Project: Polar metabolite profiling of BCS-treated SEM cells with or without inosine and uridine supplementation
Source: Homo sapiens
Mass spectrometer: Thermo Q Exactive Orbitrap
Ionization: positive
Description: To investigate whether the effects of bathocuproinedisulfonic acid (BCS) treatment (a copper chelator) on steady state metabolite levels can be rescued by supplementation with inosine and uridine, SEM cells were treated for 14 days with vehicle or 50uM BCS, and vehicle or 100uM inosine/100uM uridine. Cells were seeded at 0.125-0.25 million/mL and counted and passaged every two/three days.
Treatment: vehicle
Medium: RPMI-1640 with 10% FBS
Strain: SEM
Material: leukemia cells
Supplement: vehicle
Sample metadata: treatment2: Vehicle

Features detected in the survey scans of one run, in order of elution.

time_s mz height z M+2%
497 233.067 1.2e5 - -
498 373.037 7.4e5 - -
498 113.023 7.2e5 - -
498 323.060 5.0e5 - -
498 435.019 3.6e5 - -
498 312.092 2.7e5 - -
498 460.054 1.9e5 - -
498 240.048 1.7e5 - -
498 416.001 1.7e5 - -
498 176.055 1.5e5 - -
498 438.378 1.4e5 - -
498 391.086 1.3e5 - -
500 399.012 8.8e5 - -
500 276.998 8.3e5 - -
500 159.029 7.5e5 - -
500 347.071 3.2e5 - -
500 369.085 3.2e5 - -
500 418.960 3.1e5 - -
500 399.033 3.1e5 - -
500 567.056 3.0e5 - -
500 461.016 2.8e5 - -
500 375.052 2.7e5 - -
500 395.027 2.3e5 - -
500 244.165 1.4e5 - -
501 377.086 9.9e5 - -
501 86.060 8.0e5 - -
501 486.071 6.2e5 - -
501 215.066 5.0e5 - -
501 347.058 4.5e5 - -
501 321.092 4.1e5 - -
501 743.088 3.9e5 - -
501 214.032 3.4e5 - -
501 431.059 3.0e5 - -
501 147.088 2.7e5 - -
501 213.122 2.6e5 - -
501 485.074 2.4e5 - -
501 413.037 2.1e5 - -
501 147.063 2.0e5 - -
501 494.113 1.9e5 - -
501 249.060 1.6e5 - -
501 114.055 1.5e5 - -
501 415.064 1.3e5 - -
501 212.164 1.2e5 - -
501 160.060 1.2e5 - -
502 255.016 9.4e5 - -
502 237.006 8.8e5 - -
502 342.102 7.3e5 - -
502 111.008 5.9e5 - -
502 293.084 5.4e5 - -
502 268.102 4.5e5 - -
502 340.086 4.2e5 - -
502 218.066 3.9e5 - -
502 257.076 3.6e5 - -
502 130.022 3.4e5 - -
502 430.064 3.4e5 - -
502 426.104 3.0e5 - -
502 338.085 2.5e5 - -
502 321.079 2.4e5 - -
502 364.055 2.2e5 - -
502 310.039 2.1e5 - -
502 199.060 1.6e5 - -
502 71.013 1.1e5 - -
503 98.984 7.6e5 - -
503 87.044 6.0e5 - -
503 245.076 5.0e5 - -
503 134.058 4.7e5 - -
503 291.068 4.3e5 - -
503 415.084 3.1e5 - -
503 136.021 2.4e5 - -
503 363.052 2.4e5 - -
504 493.110 9.7e5 - -
504 74.024 5.5e5 - -
504 136.064 4.2e5 - -
504 184.052 3.7e5 - -
504 284.028 3.1e5 - -
504 145.097 3.0e5 - -
504 157.061 2.7e5 - -
505 156.042 9.5e5 - -
505 416.067 3.8e5 - -
505 132.102 2.6e5 - -
506 375.040 8.9e5 - -
506 71.073 5.7e5 - -
506 396.093 4.7e5 - -
506 414.104 4.3e5 - -
506 166.026 3.0e5 - -
508 148.051 9.9e5 - -
508 551.073 5.9e5 - -
508 166.063 4.6e5 - -
508 507.114 4.1e5 - -
508 136.039 3.0e5 - -
508 120.044 2.8e5 - -
509 130.067 3.0e5 - -
509 219.097 2.8e5 - -
510 155.042 5.9e5 - -
510 89.055 5.8e5 - -
510 80.973 4.1e5 - -
510 75.031 3.8e5 - -
510 130.039 2.6e5 - -
511 222.029 6.7e5 - -
511 184.058 6.3e5 - -
511 339.107 5.3e5 - -
511 107.065 4.5e5 - -
511 79.043 1.8e5 - -
512 368.090 7.7e5 - -
512 389.120 5.5e5 - -
512 187.080 3.3e5 - -
512 227.114 3.3e5 - -
512 80.049 3.0e5 - -
512 130.063 2.0e5 - -
513 153.071 6.2e5 - -
513 172.061 5.2e5 - -
513 242.077 3.1e5 - -
513 130.123 2.4e5 - -
514 86.096 9.5e5 - -
514 281.061 3.0e5 - -
514 376.042 1.7e5 - -
516 186.052 6.4e5 - -
516 131.056 3.5e5 - -
517 130.088 7.2e5 - -
517 710.116 6.2e5 - -
517 557.126 2.8e5 - -
517 138.055 2.4e5 - -
518 71.073 4.5e5 - -
518 198.053 4.1e5 - -
518 148.047 4.0e5 - -
518 194.103 3.6e5 - -
518 177.033 2.2e5 - -
519 176.055 5.5e5 - -
519 220.081 4.5e5 - -
519 298.096 3.3e5 - -
519 120.044 2.2e5 - -
519 111.007 1.8e5 - -
519 76.458 1.6e5 - -
520 691.137 8.9e5 - -
520 505.030 5.3e5 - -
520 148.014 4.4e5 - -
520 375.091 3.1e5 - -
520 345.105 2.9e5 - -
520 163.079 2.3e5 - -
520 505.371 2.1e5 - -
520 158.045 1.9e5 - -
521 392.062 4.4e5 - -
521 426.103 3.7e5 - -
521 409.089 3.5e5 - -
521 130.011 2.8e5 - -
521 420.072 1.7e5 - -
521 430.036 1.7e5 - -
522 528.055 3.5e5 - -
522 272.999 2.7e5 - -
522 532.385 2.5e5 - -
522 323.096 2.0e5 - -
524 180.087 6.5e5 - -
524 205.086 3.1e5 - -
524 268.102 2.8e5 - -
524 329.004 2.4e5 - -
524 428.103 2.3e5 - -
524 376.026 2.2e5 - -
524 386.092 2.0e5 - -
524 76.458 1.5e5 - -
525 253.104 4.4e5 - -
525 530.055 3.8e5 - -
525 163.075 1.8e5 - -
525 138.054 1.5e5 - -
525 407.081 1.5e5 - -
525 305.086 1.4e5 - -
526 184.044 4.4e5 - -
526 135.048 3.1e5 - -
526 511.072 3.1e5 - -
526 119.085 2.5e5 - -
526 106.086 1.8e5 - -
526 504.769 1.7e5 - -
526 126.266 1.5e5 - -
527 280.102 4.3e5 - -
527 176.092 3.9e5 - -
527 147.092 2.1e5 - -
527 113.071 1.6e5 - -
528 86.096 5.3e5 - -
528 309.078 5.3e5 - -
528 92.046 4.8e5 - -
528 184.092 2.7e5 - -
528 90.091 2.5e5 - -
528 178.159 2.3e5 - -
528 446.068 2.2e5 - -
528 174.128 1.9e5 - -
528 394.352 1.8e5 - -
528 401.139 1.7e5 - -
528 395.160 1.4e5 - -
528 125.071 1.1e5 - -
529 130.045 3.5e5 - -
529 140.011 3.0e5 - -
529 177.106 2.5e5 - -
529 149.081 1.7e5 - -
529 124.039 1.6e5 - -
529 295.211 1.4e5 - -
529 262.043 1.3e5 - -
529 344.227 1.3e5 - -
529 401.071 1.2e5 - -
530 195.003 3.4e5 - -
530 448.047 2.5e5 - -
530 164.091 1.6e5 - -
532 310.112 3.1e5 - -
532 442.119 2.8e5 - -
532 570.129 2.6e5 - -
532 244.165 2.4e5 - -
532 130.090 2.0e5 - -
532 121.045 2.0e5 - -
532 129.066 1.2e5 - -
532 321.079 1.2e5 - -
533 354.336 2.5e5 - -
533 215.016 2.3e5 - -
533 309.227 2.1e5 - -
533 489.114 1.9e5 - -
533 91.054 1.6e5 - -
533 810.599 1.6e5 1 -
533 438.378 1.6e5 - -
533 388.253 1.3e5 - -
533 242.126 1.3e5 - -
533 219.097 1.3e5 - -
533 264.054 1.3e5 - -
533 315.080 1.2e5 - -
533 182.885 1.1e5 - -
533 304.065 1.1e5 - -
534 276.119 6.1e5 - -
534 409.077 5.8e5 - -
534 394.078 3.7e5 - -
534 400.254 1.8e5 - -
534 245.194 1.6e5 - -
534 414.124 1.4e5 - -
534 569.146 1.3e5 - -
534 507.113 1.3e5 - -
534 506.257 1.1e5 - -
534 774.599 1.0e5 - -
534 309.129 1.0e5 - -
535 584.145 1.0e6 1 -
535 261.060 8.4e5 - -
535 454.119 7.9e5 1 -
535 321.045 3.3e5 - -
535 212.164 2.3e5 - -
535 329.047 1.9e5 - -
535 100.039 1.5e5 - -
535 202.180 1.4e5 - -
535 512.124 1.3e5 - -
535 486.126 1.2e5 - -
535 163.112 1.2e5 - -
536 463.088 5.1e5 1 -
536 279.071 5.0e5 - -
536 298.039 3.3e5 - -
536 475.048 2.0e5 - -
536 382.097 1.7e5 - -
536 230.175 1.5e5 - -
536 509.114 1.5e5 - -
536 97.028 1.2e5 - -
536 242.175 1.2e5 - -
537 301.052 7.6e5 - -
537 313.143 4.7e5 - -
537 251.095 1.7e5 - -
537 462.092 1.6e5 - -
537 193.159 1.5e5 - -
537 490.176 1.2e5 - -
539 205.082 6.9e5 - -
539 336.140 2.7e5 - -
539 602.157 1.6e5 - -
539 164.143 1.5e5 - -
539 199.144 1.2e5 - -
540 283.078 1.3e5 - -
540 791.153 1.3e5 - -
540 758.567 1.2e5 - -
541 195.123 5.0e5 - -
541 184.089 4.0e5 - -
541 403.305 3.0e5 - -
541 229.199 2.7e5 - -
541 150.128 2.5e5 - -
541 302.087 2.4e5 - -
541 238.092 1.8e5 - -
541 396.094 1.7e5 - -
541 412.389 1.3e5 - -
541 123.080 1.3e5 - -
541 262.092 1.2e5 - -
541 746.569 1.1e5 - -
542 198.185 2.0e5 - -
542 184.096 1.5e5 - -
542 315.058 1.3e5 - -
542 151.096 1.3e5 - -
542 124.039 1.0e5 - -
542 251.046 9.2e4 - -
543 212.043 7.4e5 - -
543 461.358 6.9e5 1 -
543 789.618 5.2e5 - -
543 663.453 3.7e5 - -
543 732.552 2.0e5 - -
543 164.067 1.4e5 - -
543 166.086 1.2e5 - -
543 289.103 1.0e5 - -
543 172.072 8.6e4 - -
544 630.070 9.6e5 1 -
544 184.137 7.0e5 - -
544 331.065 2.8e5 - -
544 340.027 2.0e5 - -
544 746.604 1.8e5 - -
544 204.082 1.1e5 - -
544 412.108 1.1e5 - -
544 450.005 1.0e5 - -
545 168.065 3.7e5 - -
545 308.097 3.2e5 - -
545 270.102 2.2e5 - -
545 722.507 1.7e5 - -
545 350.088 1.3e5 - -
545 81.045 9.0e4 - -
547 761.586 5.7e5 - -
547 405.009 5.0e5 - -
547 625.115 4.1e5 - -
547 184.004 4.1e5 - -
547 615.153 3.4e5 - -
547 285.094 2.8e5 - -
547 652.052 1.9e5 - -
547 755.139 1.7e5 - -
547 410.374 1.5e5 - -
547 445.383 1.4e5 - -
547 208.169 1.2e5 - -
547 172.141 1.2e5 - -
548 324.058 3.5e5 - -
548 126.055 2.6e5 - -
548 380.167 2.5e5 - -
548 214.180 2.1e5 - -
548 170.117 2.0e5 - -
548 703.573 1.9e5 - -
548 312.114 1.5e5 - -
548 212.091 1.5e5 - -
548 270.148 1.4e5 - -
548 221.066 1.3e5 - -
549 144.066 7.9e5 - -
549 786.599 5.9e5 1 -
549 422.035 3.2e5 - -
549 721.505 2.6e5 - -
549 260.053 2.1e5 - -
549 251.185 1.9e5 - -
549 320.108 1.2e5 - -
550 335.058 6.1e5 - -
550 450.018 2.5e5 - -
550 417.044 2.2e5 - -
550 680.478 2.0e5 - -
550 377.166 1.8e5 - -
550 364.056 1.7e5 - -
550 380.118 1.6e5 - -
550 198.149 1.6e5 - -
550 296.064 1.5e5 - -
550 734.567 1.4e5 - -
550 202.071 1.1e5 - -
550 277.199 9.8e4 - -
551 243.050 2.8e5 - -
551 323.060 2.6e5 - -
551 392.118 1.8e5 - -
551 284.097 1.6e5 - -
551 379.027 1.5e5 - -
551 371.315 1.4e5 - -
551 392.063 1.2e5 - -
551 106.086 1.1e5 - -
551 396.113 9.0e4 - -
552 86.096 4.0e5 - -
552 287.087 2.8e5 - -
552 148.013 1.4e5 - -
552 72.044 1.3e5 - -
554 412.089 3.2e5 - -
554 184.102 2.4e5 - -
554 178.071 2.2e5 - -
554 351.092 1.8e5 - -
554 481.099 1.7e5 - -
554 410.129 1.5e5 - -
554 416.001 1.4e5 - -
554 123.092 1.3e5 - -
555 424.089 4.1e5 - -
555 649.464 3.9e5 - -
555 255.064 3.1e5 - -
555 125.076 2.2e5 - -
555 360.149 1.9e5 - -
555 255.047 1.3e5 - -
555 178.043 1.2e5 - -
555 330.103 1.1e5 - -
556 490.140 4.5e5 - -
556 209.077 4.5e5 - -
556 348.070 4.0e5 - -
556 184.090 3.5e5 - -
556 212.065 2.8e5 - -
556 320.061 2.6e5 - -
556 347.097 2.4e5 - -
556 194.054 2.2e5 - -
556 159.029 2.1e5 - -
556 235.056 2.1e5 - -
556 255.008 2.0e5 - -
556 187.071 2.0e5 - -
556 144.029 1.8e5 - -
556 297.100 1.5e5 - -
556 71.939 1.3e5 - -
556 368.118 1.2e5 - -
556 292.102 1.1e5 - -
556 357.081 9.9e4 - -
556 310.310 9.6e4 - -
557 325.076 9.9e5 - -
557 156.029 9.4e5 - -
557 296.131 7.2e5 - -
